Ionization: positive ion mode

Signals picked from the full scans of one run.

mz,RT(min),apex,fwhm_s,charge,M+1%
634.572,17.78,9.3e1,6,-,-
646.575,17.78,8.3e1,3,-,-
652.599,17.78,7.5e1,5,-,-
607.547,17.78,6.9e1,8,-,-
602.515,17.78,6.3e1,4,-,-
620.559,17.79,1.0e2,3,-,-
582.547,17.79,7.1e1,7,-,-
103.961,17.80,1.0e2,3,-,-
490.780,17.81,5.7e2,2,-,-
494.777,17.81,2.1e2,2,-,-
486.788,17.81,1.7e2,2,-,-
449.761,17.82,3.1e2,2,-,-
149.955,17.82,2.5e2,2,-,-
102.035,17.82,1.2e2,2,-,-
182.966,17.83,2.7e2,4,-,-
115.969,17.83,1.4e2,3,-,-
223.982,17.83,1.3e2,4,-,-
284.899,17.83,8.7e1,4,-,-
270.879,17.83,1.0e2,2,-,-
299.877,17.83,9.4e1,5,-,-
158.002,17.83,6.8e1,6,-,-
243.879,17.84,1.7e2,6,-,-
274.851,17.85,7.7e1,7,-,-
282.899,17.88,1.1e2,6,-,-
165.983,17.88,7.0e1,7,-,-
258.875,17.88,1.9e2,16,-,-
353.813,17.88,7.1e1,2,-,-
253.898,17.88,7.1e1,4,-,-
242.877,17.89,1.2e2,7,-,-
239.885,17.89,7.8e1,7,-,-
172.956,17.89,6.9e1,3,-,-
186.954,17.93,1.5e2,11,-,-
303.867,17.93,1.0e2,4,-,-
158.959,17.94,4.5e2,19,-,-
110.021,17.94,2.0e2,15,-,-
182.980,17.94,1.7e2,14,-,-
154.989,17.94,1.7e2,6,-,-
111.984,17.94,1.2e2,7,-,-
303.873,17.94,8.1e1,8,-,-
171.991,17.94,6.3e1,6,-,-
128.954,17.95,1.8e2,20,-,-
130.968,17.96,2.8e2,20,-,-
147.969,17.97,6.2e1,15,-,-
111.980,17.99,1.0e2,6,-,-
114.970,18.00,7.5e1,26,-,-
154.991,18.02,1.7e2,10,-,-
234.938,18.04,8.1e1,5,-,-
159.966,18.04,6.6e1,13,-,-
113.964,18.05,6.0e2,30,-,-
139.966,18.05,6.6e1,4,-,-
182.983,18.10,1.2e2,4,-,-
193.918,18.10,7.4e1,14,-,-
258.876,18.18,1.2e2,18,-,-
246.854,18.19,1.3e2,18,-,-
141.957,18.20,6.0e2,51,-,-
287.877,18.20,7.7e1,16,-,-
193.916,18.20,6.3e1,11,-,-
139.968,18.26,7.7e1,17,-,-
142.964,18.32,6.8e1,8,-,-
118.946,18.85,7.2e1,59,-,-
